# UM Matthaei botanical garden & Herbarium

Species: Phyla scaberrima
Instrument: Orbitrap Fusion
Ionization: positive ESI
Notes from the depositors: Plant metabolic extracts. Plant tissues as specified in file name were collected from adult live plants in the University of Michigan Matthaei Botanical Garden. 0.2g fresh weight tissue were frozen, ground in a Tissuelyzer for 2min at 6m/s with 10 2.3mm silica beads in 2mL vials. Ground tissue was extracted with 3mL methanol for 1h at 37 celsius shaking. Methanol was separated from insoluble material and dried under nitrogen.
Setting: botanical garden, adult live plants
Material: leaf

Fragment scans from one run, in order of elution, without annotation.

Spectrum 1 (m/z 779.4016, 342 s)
pico 399.1914 intens. 999; pico 381.2173 intens. 106; pico 364.1903 intens. 10; pico 321.1962 intens. 182; pico 304.1688 intens. 26; pico 212.1072 intens. 18; pico 110.0968 intens. 25

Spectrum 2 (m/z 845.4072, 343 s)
pico 845.4061 intens. 999; pico 771.3336 intens. 62; pico 734.6385 intens. 38; pico 683.3527 intens. 89; pico 563.2693 intens. 36; pico 485.2663 intens. 108; pico 483.2859 intens. 107; pico 423.2646 intens. 68; pico 409.2128 intens. 41; pico 397.2474 intens. 41; pico 351.1681 intens. 40; pico 227.0909 intens. 32; pico 139.0390 intens. 90

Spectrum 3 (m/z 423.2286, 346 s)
pico 423.2299 intens. 999; pico 349.1541 intens. 307; pico 309.1394 intens. 90; pico 178.0507 intens. 46; pico 145.0842 intens. 23; pico 144.0814 intens. 97; pico 109.9662 intens. 20; pico 109.9442 intens. 22; pico 76.9174 intens. 22; pico 60.9369 intens. 27

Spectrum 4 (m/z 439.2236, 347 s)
pico 439.2288 intens. 999; pico 421.1716 intens. 69; pico 397.1665 intens. 12; pico 383.1247 intens. 22; pico 381.1757 intens. 40; pico 380.1693 intens. 84; pico 365.1495 intens. 242; pico 365.1065 intens. 17; pico 347.1373 intens. 16; pico 337.8360 intens. 14; pico 337.1889 intens. 20; pico 337.1178 intens. 240; pico 289.0967 intens. 11; pico 275.1187 intens. 15; pico 269.1651 intens. 24; pico 255.1423 intens. 14; pico 254.1375 intens. 11; pico 213.1020 intens. 65; pico 185.1075 intens. 37; pico 181.1771 intens. 10; pico 165.0543 intens. 20; pico 144.0807 intens. 14

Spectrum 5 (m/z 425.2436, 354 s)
pico 425.2478 intens. 625; pico 407.1950 intens. 30; pico 351.1709 intens. 34; pico 349.1903 intens. 12; pico 323.1749 intens. 999; pico 323.1392 intens. 137; pico 307.1432 intens. 18; pico 294.1492 intens. 32; pico 291.1490 intens. 77; pico 280.1335 intens. 15; pico 263.1544 intens. 38; pico 234.1292 intens. 13

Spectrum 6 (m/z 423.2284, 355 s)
pico 423.2288 intens. 999; pico 391.1651 intens. 155; pico 376.6746 intens. 18; pico 367.1288 intens. 15; pico 363.1700 intens. 53; pico 351.1717 intens. 11; pico 349.1555 intens. 224; pico 349.1177 intens. 249; pico 331.1442 intens. 11; pico 323.1376 intens. 10; pico 321.1602 intens. 83; pico 321.1232 intens. 88; pico 307.1425 intens. 10; pico 307.1077 intens. 16; pico 291.1136 intens. 18; pico 289.1332 intens. 44; pico 239.1109 intens. 55; pico 238.1067 intens. 48; pico 186.1105 intens. 15; pico 185.1067 intens. 19; pico 178.0502 intens. 11; pico 144.0807 intens. 36

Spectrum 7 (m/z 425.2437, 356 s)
pico 425.2470 intens. 621; pico 407.1946 intens. 22; pico 365.1502 intens. 10; pico 351.1703 intens. 28; pico 323.1749 intens. 999; pico 323.1394 intens. 102; pico 307.1434 intens. 14; pico 294.1482 intens. 27; pico 291.1490 intens. 72; pico 280.1335 intens. 12; pico 263.1538 intens. 45; pico 235.1367 intens. 16; pico 194.0603 intens. 11

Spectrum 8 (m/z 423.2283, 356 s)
pico 391.1651 intens. 203; pico 379.2020 intens. 30; pico 376.6743 intens. 11; pico 367.1284 intens. 11; pico 363.1697 intens. 106; pico 349.1544 intens. 74; pico 349.1180 intens. 999; pico 321.1602 intens. 27; pico 321.1242 intens. 140; pico 307.1076 intens. 51; pico 291.1132 intens. 31; pico 290.1052 intens. 14; pico 289.1332 intens. 17; pico 144.0808 intens. 12

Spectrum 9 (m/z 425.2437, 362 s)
pico 425.2483 intens. 957; pico 407.1931 intens. 61; pico 365.1860 intens. 62; pico 351.1746 intens. 94; pico 351.1310 intens. 22; pico 333.1609 intens. 32; pico 323.1746 intens. 999; pico 323.1407 intens. 189; pico 307.1470 intens. 24; pico 306.1507 intens. 26; pico 294.1484 intens. 198; pico 291.1492 intens. 99; pico 289.0551 intens. 31; pico 287.0402 intens. 37; pico 280.1334 intens. 109; pico 263.1541 intens. 128; pico 246.1302 intens. 29; pico 234.1283 intens. 24; pico 180.1032 intens. 26; pico 170.0965 intens. 117; pico 166.0876 intens. 32; pico 144.0818 intens. 43

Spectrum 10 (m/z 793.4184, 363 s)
pico 698.5569 intens. 33; pico 425.2435 intens. 999; pico 404.2222 intens. 29; pico 388.1512 intens. 26; pico 369.1803 intens. 178; pico 357.6894 intens. 31; pico 323.1753 intens. 266; pico 294.1484 intens. 42; pico 241.0469 intens. 27; pico 207.8369 intens. 35; pico 182.1895 intens. 30; pico 82.0772 intens. 24

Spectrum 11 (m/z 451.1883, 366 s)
pico 451.1864 intens. 999; pico 423.1911 intens. 13; pico 405.1807 intens. 43; pico 396.8636 intens. 12; pico 395.1256 intens. 94; pico 349.1181 intens. 535; pico 332.1151 intens. 143; pico 321.1234 intens. 97; pico 317.0926 intens. 80; pico 311.7214 intens. 13; pico 303.1123 intens. 36; pico 299.0822 intens. 19; pico 290.1053 intens. 31; pico 289.0972 intens. 54; pico 288.0889 intens. 12; pico 272.0953 intens. 14; pico 271.0860 intens. 17; pico 261.1013 intens. 30; pico 259.0934 intens. 21; pico 245.1087 intens. 12; pico 185.1075 intens. 20; pico 57.0708 intens. 11

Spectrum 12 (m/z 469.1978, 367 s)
pico 469.1925 intens. 999; pico 451.1865 intens. 125; pico 423.1873 intens. 17; pico 413.1349 intens. 25; pico 409.1756 intens. 389; pico 405.1759 intens. 13; pico 395.2343 intens. 24; pico 395.1194 intens. 18; pico 367.1274 intens. 21; pico 363.1677 intens. 17; pico 353.1142 intens. 33; pico 349.1179 intens. 171; pico 334.1625 intens. 36; pico 333.1563 intens. 13; pico 332.1508 intens. 10; pico 332.1147 intens. 72; pico 321.1221 intens. 22; pico 317.0892 intens. 16; pico 307.1076 intens. 147; pico 303.1103 intens. 9; pico 289.0947 intens. 14; pico 279.1102 intens. 13

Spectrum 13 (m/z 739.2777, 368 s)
pico 739.2784 intens. 89; pico 695.2864 intens. 999; pico 677.2782 intens. 24; pico 663.2643 intens. 26; pico 651.2634 intens. 18; pico 634.7880 intens. 13; pico 462.2167 intens. 46; pico 434.1859 intens. 26; pico 365.1494 intens. 129; pico 355.1451 intens. 18; pico 353.1504 intens. 43; pico 343.1441 intens. 21; pico 331.1440 intens. 800; pico 330.1374 intens. 20; pico 329.1283 intens. 593; pico 327.1116 intens. 14; pico 321.1244 intens. 31; pico 279.0764 intens. 25; pico 204.1019 intens. 19; pico 122.0969 intens. 20; pico 121.0893 intens. 14; pico 120.0810 intens. 84

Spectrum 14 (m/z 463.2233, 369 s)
pico 463.2223 intens. 999; pico 435.2261 intens. 7; pico 431.1968 intens. 188; pico 417.3722 intens. 7; pico 413.1858 intens. 8; pico 403.1998 intens. 13; pico 319.1059 intens. 9; pico 317.0916 intens. 117; pico 289.0943 intens. 8; pico 277.0600 intens. 24; pico 244.9534 intens. 6; pico 169.0231 intens. 6; pico 137.8604 intens. 6

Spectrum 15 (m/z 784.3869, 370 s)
pico 784.3796 intens. 147; pico 752.3549 intens. 100; pico 697.6637 intens. 42; pico 579.2745 intens. 999; pico 553.2610 intens. 429; pico 499.1361 intens. 40; pico 410.2222 intens. 147; pico 385.1915 intens. 133; pico 355.1441 intens. 302; pico 331.1443 intens. 370; pico 329.1289 intens. 203; pico 319.9070 intens. 44; pico 296.8831 intens. 36; pico 256.1350 intens. 56; pico 237.1386 intens. 699; pico 235.1223 intens. 279; pico 211.1230 intens. 224; pico 197.1067 intens. 94; pico 184.0732 intens. 406; pico 112.8792 intens. 41

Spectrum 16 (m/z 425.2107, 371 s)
pico 365.1854 intens. 32; pico 351.1702 intens. 360; pico 323.1752 intens. 999; pico 306.1487 intens. 27; pico 294.1487 intens. 199; pico 291.1490 intens. 78; pico 280.1331 intens. 96; pico 268.1332 intens. 21; pico 267.1490 intens. 91; pico 266.1169 intens. 18; pico 264.1621 intens. 17; pico 263.1541 intens. 111; pico 251.1541 intens. 93; pico 249.1382 intens. 46; pico 223.1228 intens. 19; pico 180.1019 intens. 23; pico 170.0965 intens. 133; pico 166.0864 intens. 29; pico 158.0966 intens. 20; pico 144.0806 intens. 32; pico 117.0911 intens. 31; pico 59.0491 intens. 35

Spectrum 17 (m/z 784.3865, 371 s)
pico 784.3864 intens. 175; pico 752.3617 intens. 97; pico 579.2754 intens. 999; pico 553.2604 intens. 371; pico 527.3597 intens. 29; pico 476.1890 intens. 30; pico 454.7262 intens. 27; pico 420.8231 intens. 29; pico 410.2210 intens. 84; pico 385.1903 intens. 117; pico 375.7021 intens. 33; pico 355.1440 intens. 277; pico 331.8947 intens. 28; pico 331.1437 intens. 332; pico 329.1281 intens. 231; pico 237.1387 intens. 562; pico 235.1229 intens. 266; pico 211.1229 intens. 206; pico 197.1076 intens. 80; pico 184.0736 intens. 295; pico 162.0945 intens. 25

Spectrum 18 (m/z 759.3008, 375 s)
pico 759.2961 intens. 651; pico 597.2410 intens. 133; pico 527.1946 intens. 69; pico 514.2070 intens. 999; pico 352.1544 intens. 599; pico 349.2624 intens. 64; pico 335.2169 intens. 63; pico 334.1418 intens. 447; pico 302.1183 intens. 104; pico 283.1197 intens. 110; pico 282.1127 intens. 117; pico 277.2616 intens. 57; pico 272.8167 intens. 71; pico 251.0936 intens. 104; pico 229.0718 intens. 69; pico 185.0768 intens. 167; pico 184.0733 intens. 666; pico 174.8203 intens. 68; pico 170.0957 intens. 94; pico 165.0548 intens. 117; pico 144.0805 intens. 71

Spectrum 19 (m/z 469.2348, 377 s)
pico 469.2332 intens. 999; pico 437.2070 intens. 309; pico 425.2070 intens. 124; pico 405.1792 intens. 19; pico 395.2033 intens. 34; pico 395.1584 intens. 21; pico 393.1820 intens. 37; pico 363.1333 intens. 42; pico 351.1338 intens. 47; pico 337.1174 intens. 21; pico 335.1759 intens. 18; pico 335.1371 intens. 14; pico 331.1077 intens. 19; pico 323.1032 intens. 52; pico 319.1084 intens. 70; pico 303.1114 intens. 19; pico 295.1070 intens. 12; pico 291.1116 intens. 10; pico 287.0801 intens. 16; pico 263.0814 intens. 21; pico 260.1635 intens. 20; pico 182.0838 intens. 25

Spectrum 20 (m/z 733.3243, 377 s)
pico 733.3230 intens. 999; pico 715.3038 intens. 114; pico 635.7314 intens. 28; pico 631.6465 intens. 28; pico 572.2406 intens. 51; pico 486.4763 intens. 36; pico 441.3701 intens. 27; pico 424.3315 intens. 25; pico 419.1960 intens. 41; pico 377.1871 intens. 47; pico 376.3688 intens. 27; pico 351.1707 intens. 189; pico 337.9027 intens. 39; pico 251.1539 intens. 58; pico 195.9347 intens. 26; pico 147.8720 intens. 29; pico 144.0813 intens. 36; pico 99.0234 intens. 26; pico 55.8936 intens. 24; pico 53.0727 intens. 18

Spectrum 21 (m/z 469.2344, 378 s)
pico 469.2333 intens. 999; pico 437.2071 intens. 295; pico 425.2067 intens. 100; pico 405.1804 intens. 23; pico 395.2016 intens. 27; pico 395.1576 intens. 12; pico 393.1819 intens. 24; pico 363.1330 intens. 41; pico 351.1335 intens. 40; pico 337.1173 intens. 15; pico 331.1069 intens. 17; pico 323.1022 intens. 40; pico 319.1082 intens. 65; pico 309.1604 intens. 12; pico 303.1110 intens. 19; pico 291.1117 intens. 8; pico 291.0771 intens. 8; pico 287.0801 intens. 16; pico 263.0817 intens. 23; pico 260.1649 intens. 11; pico 182.0837 intens. 26; pico 155.0341 intens. 11

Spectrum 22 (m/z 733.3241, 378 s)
pico 733.3228 intens. 999; pico 715.3086 intens. 101; pico 701.3015 intens. 61; pico 651.7605 intens. 59; pico 626.6281 intens. 49; pico 572.2418 intens. 74; pico 351.1693 intens. 137; pico 237.0414 intens. 46; pico 141.9976 intens. 59; pico 62.9705 intens. 36; pico 54.9150 intens. 33; pico 53.0433 intens. 36

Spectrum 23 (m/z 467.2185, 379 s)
pico 467.2166 intens. 164; pico 435.1913 intens. 739; pico 426.2471 intens. 33; pico 423.1918 intens. 20; pico 407.1979 intens. 11; pico 403.1648 intens. 188; pico 393.1439 intens. 91; pico 391.1674 intens. 14; pico 375.1714 intens. 42; pico 361.1179 intens. 999; pico 347.1729 intens. 11; pico 347.1028 intens. 13; pico 334.1680 intens. 13; pico 333.1232 intens. 32; pico 331.1086 intens. 13; pico 329.0918 intens. 201; pico 301.0956 intens. 18; pico 277.0979 intens. 28; pico 273.1022 intens. 13

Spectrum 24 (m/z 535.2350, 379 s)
pico 535.2330 intens. 999; pico 406.1778 intens. 23; pico 348.1714 intens. 110; pico 333.1608 intens. 53; pico 331.1834 intens. 20; pico 331.1439 intens. 389; pico 307.1435 intens. 20; pico 301.1340 intens. 16; pico 248.1300 intens. 18; pico 247.1217 intens. 16; pico 188.0711 intens. 54; pico 171.1254 intens. 11; pico 170.0962 intens. 14; pico 152.9295 intens. 12; pico 146.0595 intens. 18; pico 144.0811 intens. 58

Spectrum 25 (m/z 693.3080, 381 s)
pico 693.3068 intens. 999; pico 569.1359 intens. 41; pico 343.1448 intens. 116; pico 331.1438 intens. 43; pico 330.1387 intens. 58; pico 329.1279 intens. 565; pico 327.1123 intens. 102; pico 315.1132 intens. 121; pico 187.0004 intens. 39; pico 68.0462 intens. 36

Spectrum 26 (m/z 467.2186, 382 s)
pico 467.2138 intens. 211; pico 435.1911 intens. 519; pico 426.2459 intens. 331; pico 403.1653 intens. 161; pico 393.1461 intens. 174; pico 361.1178 intens. 999; pico 333.1242 intens. 65; pico 329.0923 intens. 273; pico 153.0199 intens. 51; pico 144.0809 intens. 61

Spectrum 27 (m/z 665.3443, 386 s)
pico 665.3441 intens. 999; pico 514.2047 intens. 289; pico 503.2885 intens. 110; pico 433.2496 intens. 542; pico 401.2237 intens. 131; pico 352.1534 intens. 204; pico 337.9200 intens. 83; pico 337.8853 intens. 82; pico 334.1434 intens. 153; pico 305.6891 intens. 60; pico 282.1128 intens. 141; pico 250.0871 intens. 59; pico 201.7633 intens. 51; pico 60.9098 intens. 40; pico 60.9064 intens. 48

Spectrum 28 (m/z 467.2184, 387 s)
pico 467.2144 intens. 999; pico 435.1899 intens. 52; pico 423.1830 intens. 107; pico 407.1967 intens. 83; pico 393.1425 intens. 213; pico 365.1466 intens. 39; pico 309.1237 intens. 238; pico 305.1334 intens. 43; pico 251.0724 intens. 37; pico 235.0014 intens. 34; pico 214.0866 intens. 39; pico 202.9591 intens. 30; pico 188.0710 intens. 50; pico 73.8967 intens. 33; pico 69.9618 intens. 30; pico 58.9687 intens. 30

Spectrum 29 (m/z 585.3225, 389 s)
pico 544.0603 intens. 75; pico 500.0232 intens. 74; pico 453.6703 intens. 60; pico 449.1830 intens. 66; pico 355.3267 intens. 65; pico 337.8954 intens. 115; pico 283.1514 intens. 383; pico 271.1506 intens. 87; pico 207.0988 intens. 561; pico 195.0988 intens. 999; pico 177.0891 intens. 184; pico 165.0883 intens. 397; pico 82.8698 intens. 95; pico 77.9002 intens. 61; pico 73.0667 intens. 64; pico 61.0732 intens. 60

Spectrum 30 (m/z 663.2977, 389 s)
pico 663.2953 intens. 999; pico 628.9904 intens. 47; pico 343.1447 intens. 95; pico 337.9269 intens. 74; pico 337.8923 intens. 55; pico 330.1338 intens. 70; pico 329.1283 intens. 504; pico 315.1140 intens. 126; pico 147.0449 intens. 43

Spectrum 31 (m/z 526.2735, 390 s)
pico 526.2744 intens. 999; pico 483.9541 intens. 16; pico 467.2903 intens. 423; pico 449.2781 intens. 64; pico 411.2279 intens. 51; pico 395.2384 intens. 17; pico 393.2144 intens. 66; pico 353.1865 intens. 35; pico 344.1391 intens. 89; pico 340.1771 intens. 82; pico 339.1709 intens. 57; pico 321.1571 intens. 15; pico 315.6906 intens. 14; pico 216.0713 intens. 13; pico 186.1925 intens. 15; pico 144.0809 intens. 24; pico 141.1750 intens. 14; pico 65.0760 intens. 13

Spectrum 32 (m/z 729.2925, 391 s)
pico 729.2919 intens. 936; pico 697.2641 intens. 211; pico 433.1758 intens. 999; pico 401.1483 intens. 140; pico 279.1124 intens. 278; pico 234.0328 intens. 55; pico 148.8681 intens. 53

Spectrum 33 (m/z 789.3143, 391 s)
pico 789.3118 intens. 733; pico 745.7590 intens. 68; pico 713.2942 intens. 90; pico 701.3319 intens. 359; pico 669.3050 intens. 148; pico 645.9327 intens. 51; pico 465.2016 intens. 999; pico 421.2120 intens. 195; pico 419.1971 intens. 94; pico 363.1693 intens. 77; pico 351.1701 intens. 66; pico 337.9470 intens. 62; pico 337.9075 intens. 81; pico 325.1183 intens. 152; pico 281.1290 intens. 82; pico 280.9965 intens. 53; pico 279.1142 intens. 50; pico 203.8292 intens. 56; pico 180.0005 intens. 57; pico 161.9788 intens. 46; pico 112.1472 intens. 53; pico 62.0396 intens. 51

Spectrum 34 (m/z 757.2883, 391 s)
pico 757.2872 intens. 269; pico 638.1437 intens. 43; pico 615.5566 intens. 45; pico 590.7662 intens. 37; pico 569.4964 intens. 37; pico 433.1747 intens. 314; pico 401.1496 intens. 73; pico 351.1342 intens. 258; pico 341.2497 intens. 39; pico 337.9062 intens. 66; pico 337.8707 intens. 65; pico 199.1815 intens. 33; pico 197.0908 intens. 33; pico 185.0766 intens. 131; pico 184.0733 intens. 999; pico 164.8639 intens. 31; pico 86.0970 intens. 44

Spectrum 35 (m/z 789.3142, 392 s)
pico 789.3123 intens. 717; pico 757.2891 intens. 104; pico 745.3242 intens. 55; pico 713.2995 intens. 79; pico 701.3319 intens. 203; pico 685.3051 intens. 24; pico 669.3099 intens. 53; pico 625.3186 intens. 18; pico 598.1036 intens. 14; pico 545.2293 intens. 32; pico 506.5597 intens. 16; pico 485.2104 intens. 18; pico 465.2019 intens. 999; pico 421.2122 intens. 132; pico 419.1959 intens. 57; pico 403.2036 intens. 16; pico 325.1187 intens. 112; pico 311.1051 intens. 19; pico 281.1279 intens. 80; pico 279.1128 intens. 20; pico 188.0720 intens. 23; pico 186.2416 intens. 16

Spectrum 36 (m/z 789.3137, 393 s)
pico 789.3117 intens. 772; pico 757.2874 intens. 134; pico 713.2999 intens. 56; pico 701.3303 intens. 239; pico 673.3010 intens. 48; pico 669.3049 intens. 75; pico 582.0569 intens. 41; pico 545.2274 intens. 42; pico 465.2023 intens. 999; pico 421.2133 intens. 108; pico 419.1967 intens. 60; pico 362.1089 intens. 40; pico 325.1179 intens. 115; pico 281.1286 intens. 56; pico 90.0521 intens. 26

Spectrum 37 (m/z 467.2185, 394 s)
pico 467.2164 intens. 999; pico 393.1435 intens. 151; pico 361.1171 intens. 126; pico 333.1224 intens. 24; pico 232.0963 intens. 82; pico 232.0604 intens. 37; pico 186.0547 intens. 23; pico 78.0783 intens. 15; pico 70.0359 intens. 15; pico 66.0661 intens. 14; pico 65.9726 intens. 14

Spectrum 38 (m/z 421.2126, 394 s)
pico 421.2119 intens. 999; pico 389.1865 intens. 22; pico 363.1706 intens. 24; pico 347.1386 intens. 210; pico 329.1934 intens. 25; pico 315.1128 intens. 51; pico 292.7216 intens. 11; pico 283.1513 intens. 148; pico 263.1162 intens. 12; pico 253.1415 intens. 19; pico 239.1274 intens. 29; pico 207.0989 intens. 397; pico 183.0658 intens. 29; pico 177.0882 intens. 163; pico 169.0497 intens. 34; pico 167.0703 intens. 13; pico 165.0550 intens. 35; pico 151.0386 intens. 10; pico 144.8988 intens. 12; pico 97.0000 intens. 10; pico 75.0941 intens. 10

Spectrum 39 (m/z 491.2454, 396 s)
pico 491.2438 intens. 999; pico 459.2160 intens. 26; pico 432.1917 intens. 39; pico 363.1329 intens. 75; pico 348.1711 intens. 56; pico 345.1252 intens. 13; pico 337.9389 intens. 17; pico 337.9047 intens. 22; pico 337.8689 intens. 17; pico 333.1596 intens. 174; pico 331.1418 intens. 75; pico 307.1445 intens. 24; pico 247.1225 intens. 26; pico 230.9434 intens. 12; pico 144.0806 intens. 119; pico 128.8940 intens. 14

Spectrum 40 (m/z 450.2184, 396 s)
pico 450.2179 intens. 999; pico 418.1917 intens. 35; pico 268.1331 intens. 466; pico 245.1065 intens. 48; pico 179.1314 intens. 24; pico 105.0701 intens. 157; pico 89.0695 intens. 22

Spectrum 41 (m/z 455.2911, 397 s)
pico 455.2979 intens. 229; pico 437.2828 intens. 71; pico 412.2103 intens. 46; pico 381.2196 intens. 218; pico 381.1761 intens. 70; pico 364.1917 intens. 49; pico 363.2071 intens. 249; pico 329.1295 intens. 79; pico 307.1440 intens. 999; pico 290.1169 intens. 104; pico 264.1022 intens. 79; pico 262.1238 intens. 50; pico 229.2629 intens. 48; pico 221.1069 intens. 60; pico 197.8283 intens. 43; pico 184.0759 intens. 71; pico 169.9043 intens. 40; pico 148.0757 intens. 73; pico 126.0929 intens. 40; pico 124.0759 intens. 45; pico 101.9746 intens. 39

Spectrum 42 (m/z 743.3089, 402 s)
pico 743.3096 intens. 215; pico 634.2032 intens. 77; pico 597.2833 intens. 119; pico 571.4722 intens. 583; pico 571.2709 intens. 761; pico 415.1629 intens. 64; pico 349.1540 intens. 999; pico 337.8921 intens. 121; pico 227.0783 intens. 62; pico 195.0017 intens. 75; pico 93.0706 intens. 66; pico 89.9105 intens. 60

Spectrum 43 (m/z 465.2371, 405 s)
pico 465.2379 intens. 999; pico 447.2296 intens. 24; pico 409.1755 intens. 38; pico 391.1648 intens. 159; pico 374.1626 intens. 24; pico 365.1851 intens. 11; pico 363.1703 intens. 134; pico 347.1749 intens. 11; pico 346.1630 intens. 121; pico 345.1588 intens. 48; pico 343.1422 intens. 11; pico 335.1024 intens. 74; pico 318.0992 intens. 12; pico 307.1080 intens. 76; pico 291.1133 intens. 56; pico 289.0964 intens. 10; pico 281.1573 intens. 125; pico 281.1295 intens. 15; pico 280.1540 intens. 96; pico 263.1167 intens. 15; pico 186.1108 intens. 23; pico 185.1070 intens. 16

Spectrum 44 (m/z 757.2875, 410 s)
pico 757.2865 intens. 864; pico 725.2579 intens. 52; pico 681.2692 intens. 14; pico 433.1759 intens. 269; pico 401.1463 intens. 53; pico 351.1343 intens. 51; pico 337.9566 intens. 16; pico 325.1180 intens. 25; pico 304.0714 intens. 12; pico 185.0771 intens. 122; pico 184.0733 intens. 999; pico 182.0007 intens. 12; pico 125.0000 intens. 24

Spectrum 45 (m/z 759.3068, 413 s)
pico 759.3023 intens. 738; pico 727.2402 intens. 466; pico 709.2271 intens. 52; pico 493.8838 intens. 35; pico 435.1912 intens. 661; pico 403.1611 intens. 133; pico 403.1128 intens. 29; pico 376.0590 intens. 32; pico 369.1460 intens. 48; pico 363.1303 intens. 35; pico 331.1075 intens. 42; pico 325.1193 intens. 185; pico 323.1020 intens. 60; pico 185.0773 intens. 137; pico 184.0734 intens. 999; pico 86.0970 intens. 35

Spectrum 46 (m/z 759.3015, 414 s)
pico 759.3019 intens. 516; pico 748.4171 intens. 27; pico 727.2380 intens. 412; pico 709.2272 intens. 36; pico 575.2602 intens. 37; pico 435.1907 intens. 428; pico 403.1657 intens. 91; pico 349.0265 intens. 28; pico 331.1072 intens. 44; pico 325.1175 intens. 81; pico 323.1023 intens. 27; pico 197.0992 intens. 47; pico 196.0965 intens. 122; pico 185.0765 intens. 130; pico 184.0734 intens. 999; pico 175.0632 intens. 25; pico 58.9178 intens. 19

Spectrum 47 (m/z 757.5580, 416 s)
pico 757.5542 intens. 97; pico 725.2615 intens. 15; pico 713.3001 intens. 16; pico 532.4773 intens. 11; pico 433.1746 intens. 70; pico 401.1519 intens. 23; pico 351.1346 intens. 13; pico 337.9208 intens. 13; pico 337.8828 intens. 13; pico 325.1180 intens. 16; pico 185.0771 intens. 130; pico 184.0733 intens. 999; pico 125.0000 intens. 17

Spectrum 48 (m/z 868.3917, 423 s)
pico 690.7610 intens. 38; pico 666.2791 intens. 52; pico 652.2651 intens. 999; pico 634.2481 intens. 50; pico 620.2336 intens. 49; pico 608.2760 intens. 483; pico 602.5836 intens. 36; pico 602.2250 intens. 39; pico 593.8460 intens. 35; pico 590.2659 intens. 50; pico 576.2480 intens. 71; pico 564.2831 intens. 46; pico 558.2407 intens. 37; pico 548.2603 intens. 50; pico 454.2127 intens. 111; pico 410.2206 intens. 46; pico 337.9228 intens. 42; pico 337.2914 intens. 33; pico 242.1176 intens. 48; pico 235.8574 intens. 30; pico 222.0966 intens. 37; pico 105.0702 intens. 78

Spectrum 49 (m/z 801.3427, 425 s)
pico 774.3286 intens. 83; pico 756.3180 intens. 33; pico 742.3078 intens. 79; pico 740.3474 intens. 25; pico 708.3121 intens. 28; pico 617.2458 intens. 123; pico 590.2315 intens. 999; pico 585.2251 intens. 45; pico 572.2214 intens. 209; pico 560.2202 intens. 25; pico 558.2631 intens. 232; pico 558.2018 intens. 240; pico 540.1921 intens. 26; pico 528.2504 intens. 39; pico 512.2181 intens. 96; pico 498.1848 intens. 66; pico 408.1365 intens. 57; pico 239.1102 intens. 50; pico 238.1071 intens. 132; pico 224.1285 intens. 27; pico 208.0969 intens. 106; pico 196.0970 intens. 114

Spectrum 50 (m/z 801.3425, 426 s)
pico 756.3223 intens. 54; pico 742.3067 intens. 95; pico 617.2625 intens. 196; pico 616.2650 intens. 63; pico 592.2483 intens. 41; pico 590.2311 intens. 999; pico 585.2369 intens. 73; pico 584.2418 intens. 51; pico 572.2189 intens. 238; pico 558.2672 intens. 222; pico 558.2056 intens. 300; pico 540.1968 intens. 44; pico 528.2525 intens. 45; pico 512.2205 intens. 128; pico 498.1867 intens. 50; pico 408.1384 intens. 69; pico 239.1111 intens. 224; pico 238.1303 intens. 42; pico 238.1072 intens. 652; pico 208.0970 intens. 113; pico 196.0959 intens. 111; pico 152.0711 intens. 40

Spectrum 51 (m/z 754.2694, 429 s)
pico 754.2585 intens. 218; pico 695.2283 intens. 307; pico 677.2190 intens. 150; pico 667.2401 intens. 80; pico 661.2407 intens. 61; pico 625.2278 intens. 768; pico 607.2155 intens. 295; pico 593.2542 intens. 192; pico 511.8577 intens. 45; pico 383.1399 intens. 56; pico 381.1263 intens. 381; pico 363.1121 intens. 65; pico 349.1571 intens. 70; pico 347.1388 intens. 348; pico 345.1209 intens. 81; pico 315.1132 intens. 104; pico 313.0966 intens. 123; pico 285.1021 intens. 49; pico 245.1075 intens. 999; pico 232.0990 intens. 46; pico 206.1151 intens. 49; pico 184.0741 intens. 67

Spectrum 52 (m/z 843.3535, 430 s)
pico 816.3459 intens. 75; pico 798.3306 intens. 33; pico 784.3154 intens. 107; pico 782.3589 intens. 39; pico 750.3253 intens. 33; pico 659.2535 intens. 148; pico 634.2584 intens. 26; pico 632.2421 intens. 999; pico 627.2276 intens. 29; pico 614.2314 intens. 255; pico 600.2778 intens. 228; pico 600.2109 intens. 216; pico 598.2525 intens. 21; pico 582.2057 intens. 49; pico 540.1895 intens. 45; pico 522.1900 intens. 19; pico 514.2346 intens. 33; pico 512.2179 intens. 114; pico 408.1371 intens. 65; pico 403.2047 intens. 21; pico 250.1071 intens. 153; pico 238.1072 intens. 140

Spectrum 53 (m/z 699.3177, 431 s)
pico 699.3173 intens. 999; pico 598.2567 intens. 125; pico 528.9846 intens. 22; pico 419.1960 intens. 866; pico 389.4081 intens. 27; pico 351.1692 intens. 26; pico 350.1642 intens. 38; pico 349.1546 intens. 223; pico 347.1392 intens. 42; pico 281.1285 intens. 131; pico 104.1298 intens. 19

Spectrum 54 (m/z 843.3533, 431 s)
pico 816.3418 intens. 86; pico 798.3325 intens. 38; pico 784.3142 intens. 132; pico 782.3525 intens. 36; pico 750.3300 intens. 46; pico 659.2525 intens. 138; pico 634.2551 intens. 22; pico 632.2419 intens. 999; pico 627.2228 intens. 31; pico 614.2311 intens. 242; pico 600.2767 intens. 223; pico 600.2104 intens. 240; pico 582.2042 intens. 40; pico 568.2495 intens. 19; pico 540.1924 intens. 42; pico 514.2341 intens. 35; pico 512.2177 intens. 95; pico 408.1365 intens. 60; pico 403.2013 intens. 27; pico 281.1301 intens. 20; pico 250.1071 intens. 119; pico 238.1077 intens. 116

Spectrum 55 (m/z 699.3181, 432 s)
pico 699.3174 intens. 999; pico 598.2558 intens. 166; pico 445.2103 intens. 55; pico 419.1962 intens. 493; pico 375.1703 intens. 105; pico 365.4323 intens. 44; pico 351.1701 intens. 52; pico 350.1635 intens. 57; pico 349.1541 intens. 367; pico 347.1374 intens. 58; pico 306.7660 intens. 36; pico 284.9238 intens. 39; pico 281.1289 intens. 159; pico 279.1139 intens. 50; pico 244.1816 intens. 41; pico 221.1079 intens. 45; pico 196.2412 intens. 37; pico 98.0436 intens. 41

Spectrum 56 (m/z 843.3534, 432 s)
pico 816.3384 intens. 93; pico 798.3289 intens. 40; pico 784.3141 intens. 117; pico 782.3525 intens. 32; pico 750.3272 intens. 50; pico 659.2516 intens. 155; pico 634.2528 intens. 22; pico 632.2418 intens. 999; pico 627.2249 intens. 31; pico 614.2318 intens. 221; pico 600.2748 intens. 238; pico 600.2084 intens. 214; pico 582.2032 intens. 35; pico 542.2706 intens. 19; pico 540.1937 intens. 37; pico 514.2339 intens. 36; pico 512.2184 intens. 111; pico 408.1364 intens. 50; pico 403.2011 intens. 28; pico 281.1296 intens. 22; pico 250.1069 intens. 139; pico 238.1073 intens. 115

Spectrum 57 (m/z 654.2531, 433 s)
pico 654.2527 intens. 999; pico 627.2417 intens. 935; pico 609.2298 intens. 43; pico 595.2129 intens. 153; pico 593.2559 intens. 80; pico 473.1812 intens. 38; pico 443.1417 intens. 16; pico 395.1436 intens. 16; pico 383.1395 intens. 21; pico 381.1264 intens. 47; pico 373.1547 intens. 21; pico 349.1537 intens. 61; pico 331.1267 intens. 32; pico 299.1544 intens. 13; pico 272.1184 intens. 18; pico 247.1228 intens. 457; pico 246.1114 intens. 14; pico 245.1071 intens. 774; pico 235.1230 intens. 24; pico 234.1151 intens. 57; pico 233.1072 intens. 81; pico 232.0998 intens. 54

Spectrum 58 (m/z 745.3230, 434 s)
pico 745.3230 intens. 407; pico 713.2963 intens. 63; pico 701.3326 intens. 64; pico 669.3072 intens. 144; pico 641.3119 intens. 58; pico 625.3173 intens. 39; pico 573.4860 intens. 32; pico 499.2222 intens. 17; pico 465.2020 intens. 763; pico 421.2125 intens. 74; pico 419.1954 intens. 57; pico 353.1848 intens. 28; pico 351.1701 intens. 999; pico 319.1440 intens. 23; pico 282.1348 intens. 34; pico 281.1283 intens. 268; pico 279.1129 intens. 25; pico 267.1133 intens. 23; pico 223.1230 intens. 16; pico 197.1075 intens. 18; pico 170.0968 intens. 22; pico 144.0807 intens. 61

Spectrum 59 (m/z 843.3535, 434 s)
pico 816.3412 intens. 75; pico 784.3167 intens. 102; pico 782.3411 intens. 22; pico 659.2525 intens. 173; pico 634.2595 intens. 26; pico 632.2422 intens. 999; pico 627.2269 intens. 35; pico 614.2284 intens. 50; pico 600.2717 intens. 379; pico 600.2031 intens. 144; pico 568.2446 intens. 34; pico 540.1923 intens. 44; pico 514.2317 intens. 37; pico 512.2173 intens. 74; pico 408.1390 intens. 92; pico 407.1965 intens. 32; pico 381.1261 intens. 29; pico 349.1523 intens. 23; pico 326.2420 intens. 20; pico 250.1071 intens. 145; pico 238.1080 intens. 111; pico 154.0745 intens. 16

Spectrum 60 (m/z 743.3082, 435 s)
pico 743.3000 intens. 30; pico 725.2949 intens. 30; pico 711.2812 intens. 178; pico 693.2698 intens. 28; pico 679.2514 intens. 23; pico 661.2448 intens. 18; pico 602.5234 intens. 18; pico 571.4720 intens. 361; pico 541.1992 intens. 14; pico 445.1766 intens. 14; pico 415.1651 intens. 14; pico 359.1024 intens. 45; pico 357.1222 intens. 11; pico 351.1709 intens. 12; pico 335.2583 intens. 17; pico 311.2584 intens. 31; pico 281.1284 intens. 999; pico 279.1128 intens. 68; pico 267.1128 intens. 19; pico 261.2210 intens. 14; pico 170.0965 intens. 19; pico 121.1015 intens. 14
